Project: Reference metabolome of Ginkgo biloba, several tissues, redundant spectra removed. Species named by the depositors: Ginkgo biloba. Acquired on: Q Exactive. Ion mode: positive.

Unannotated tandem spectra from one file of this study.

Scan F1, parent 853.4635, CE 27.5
185.0414	9
185.2401	9
474.3609	12
531.5336	11
559.6883	11
575.7133	12
643.6483	12
689.4458	12
853.4681	100

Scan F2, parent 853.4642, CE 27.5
110.9123	4
254.7420	6
322.0901	7
599.5414	6
656.0811	7
704.5838	6
817.7339	6
846.1284	7
853.4654	100

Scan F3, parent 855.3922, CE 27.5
137.0600	11
159.0422	9
277.2637	6
293.1913	6
437.2303	6
496.4380	6
527.2776	5
780.3855	7
855.3925	100

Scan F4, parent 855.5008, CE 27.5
60.0821	3
86.1045	3
132.1763	5
231.9586	4
275.1977	19
380.9786	4
439.2460	47
516.5473	4
603.2935	6
756.2636	5
855.4956	100

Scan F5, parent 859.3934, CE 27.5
65.0433	2
102.9678	2
136.1808	3
169.9363	3
445.3579	3
447.2199	100
696.5160	4

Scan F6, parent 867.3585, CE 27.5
137.0598	16
145.9405	10
426.6625	14
867.3494	100

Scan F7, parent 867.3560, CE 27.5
66.9285	2
137.0604	5
146.0341	3
159.0426	10
203.0686	3
257.8209	3
315.9464	4
419.1829	5
433.2003	5
549.1877	4
603.7345	3
766.8374	4
849.0344	3
867.3555	100

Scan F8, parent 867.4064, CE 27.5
64.0790	18
69.0707	26
82.0660	40
84.0816	76
113.0721	26
114.0919	25
233.9858	34
257.0005	39
265.8163	21
595.2711	65
638.5683	24
641.2790	52
731.3669	30
827.6282	26
867.4018	100

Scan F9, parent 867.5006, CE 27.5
84.9403	9
160.8550	12
203.9010	10
236.0903	11
243.2913	10
426.2705	13
688.1456	12
867.5030	100

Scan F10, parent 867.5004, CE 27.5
81.0705	3
95.0855	3
119.1048	2
355.4035	4
509.3943	7
549.9550	3
673.4495	7
703.4543	5
829.1703	4
867.4995	100

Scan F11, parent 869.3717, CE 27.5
73.0969	6
78.9707	6
137.0598	12
152.8344	7
159.0413	9
478.1524	9
755.9326	10
869.3730	100

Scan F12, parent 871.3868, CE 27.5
62.0637	6
70.0656	5
104.0395	8
137.0600	16
139.0528	6
159.0420	15
195.8690	6
274.0346	6
298.7726	7
324.3490	7
871.3835	100

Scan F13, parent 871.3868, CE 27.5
62.0637	6
70.0656	5
104.0395	8
137.0600	16
139.0528	6
159.0420	15
195.8690	6
274.0346	6
298.7726	7
324.3490	7
871.3835	100

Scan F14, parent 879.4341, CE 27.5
61.0291	10
67.0552	17
69.0343	7
79.0548	15
81.0344	7
81.0707	15
85.0291	16
88.9235	7
91.0397	6
91.0550	7
93.0706	12
95.0863	11
97.0290	9
121.1017	7
133.1008	7
215.7942	7
221.9681	6
262.8281	6
491.2680	9
675.7826	7
726.3798	8
879.4302	100

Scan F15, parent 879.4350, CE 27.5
81.0701	14
84.9152	9
93.0703	10
97.0288	10
105.0701	9
183.2114	10
700.1913	12
710.7857	15
879.4328	100

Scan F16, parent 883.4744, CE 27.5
69.0456	100
121.9105	25
125.0024	24
282.9295	26
336.9047	27
345.3661	26
421.1970	31
515.5314	35
671.2048	29
679.4587	31
883.4706	88

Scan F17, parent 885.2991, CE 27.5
116.0711	24
692.5363	23
857.1375	28
885.2953	100

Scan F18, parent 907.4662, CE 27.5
69.0553	11
81.0704	19
91.1144	15
95.0861	16
137.9568	16
166.8272	18
493.0157	17
714.6462	18
907.4618	100

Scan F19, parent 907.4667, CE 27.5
67.0550	10
69.0341	7
71.0136	5
73.0288	6
79.0548	7
81.0704	11
85.0288	14
91.0397	10
95.0859	9
97.0289	14
101.0235	6
249.1104	11
301.7320	8
455.2082	7
519.2966	8
569.2623	8
851.6057	8
907.4651	100

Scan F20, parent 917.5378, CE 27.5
146.8339	9
350.8037	11
542.5370	12
561.0669	13
619.3595	11
758.7944	12
854.9788	11
917.5361	100

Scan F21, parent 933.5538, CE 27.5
67.0547	7
73.0292	11
81.0705	7
85.0290	11
93.0704	8
95.0863	8
97.0292	12
140.0021	6
319.8898	6
627.3603	8
693.3613	8
933.5524	100

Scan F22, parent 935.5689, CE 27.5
78.0523	12
164.0348	15
186.1901	14
246.0622	15
604.4308	17
716.9537	16
935.5738	100

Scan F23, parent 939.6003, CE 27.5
70.9693	7
83.9474	8
85.0291	13
153.1667	8
241.1639	9
289.3182	9
534.8043	12
565.6127	10
845.7833	15
939.5982	100

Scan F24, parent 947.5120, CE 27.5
116.1254	7
246.8468	8
285.0993	8
519.5359	10
585.1799	9
756.3990	10
838.7031	10
903.9150	8
947.5154	100

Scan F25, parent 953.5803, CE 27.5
69.0343	7
73.0291	5
85.0293	10
91.0395	7
93.0707	4
97.0293	13
405.1369	6
515.6862	5
535.2888	7
616.6804	5
659.3507	7
925.1838	7
947.4286	6
953.5804	100

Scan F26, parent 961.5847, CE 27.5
67.0548	5
69.0341	6
81.0704	7
85.0289	8
87.8690	4
91.0395	5
93.0702	6
97.0289	8
109.1012	4
157.8233	4
197.1567	4
405.1372	8
425.0788	5
681.3411	7
961.5837	100

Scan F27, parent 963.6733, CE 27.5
67.0549	6
69.0707	6
79.0546	2
81.0707	5
91.0549	3
95.0863	6
135.1167	2
138.8501	3
141.8493	2
163.0228	3
266.7606	3
291.1958	7
309.2057	4
347.2227	3
351.2163	6
635.4594	3
766.7859	3
789.5750	3
803.1337	3
839.0200	4
963.6732	100

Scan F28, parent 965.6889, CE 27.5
121.1003	6
233.2185	6
242.0182	6
351.2136	6
399.1603	6
483.8472	8
625.6533	6
866.9221	8
965.6914	100

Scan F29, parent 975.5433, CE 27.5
81.0231	8
353.8518	10
463.7338	12
711.9688	13
975.5369	100

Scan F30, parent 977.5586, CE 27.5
90.9273	10
123.1325	9
129.8439	10
286.3408	10
599.5068	11
977.5537	100

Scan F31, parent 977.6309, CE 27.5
69.9769	6
123.9361	6
192.7930	7
322.7192	8
379.3342	8
434.7074	9
977.6331	100

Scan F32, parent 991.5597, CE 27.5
69.0339	7
81.0342	5
81.0703	8
85.0291	10
88.0104	4
95.0860	5
97.0289	11
151.1176	5
174.2139	5
328.2527	5
341.9392	5
405.1361	10
436.4412	6
440.5276	5
519.2913	9
681.3423	8
991.5595	100

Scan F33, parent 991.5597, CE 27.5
69.0339	7
81.0342	5
81.0703	8
85.0291	10
88.0104	4
95.0860	5
97.0289	11
151.1176	5
174.2139	5
328.2527	5
341.9392	5
405.1361	10
436.4412	6
440.5276	5
519.2913	9
681.3423	8
991.5595	100

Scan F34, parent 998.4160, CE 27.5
91.0547	16
94.0421	8
119.0499	10
122.0366	14
131.0498	8
137.0597	100
145.0651	7
147.0439	14
151.0751	15
163.0759	7
174.0685	6
189.0917	9
201.0916	7
205.0865	12
219.1017	17
435.1785	6
557.2181	6
615.2190	7
630.2477	6
767.3062	12
779.3005	14
797.3162	18
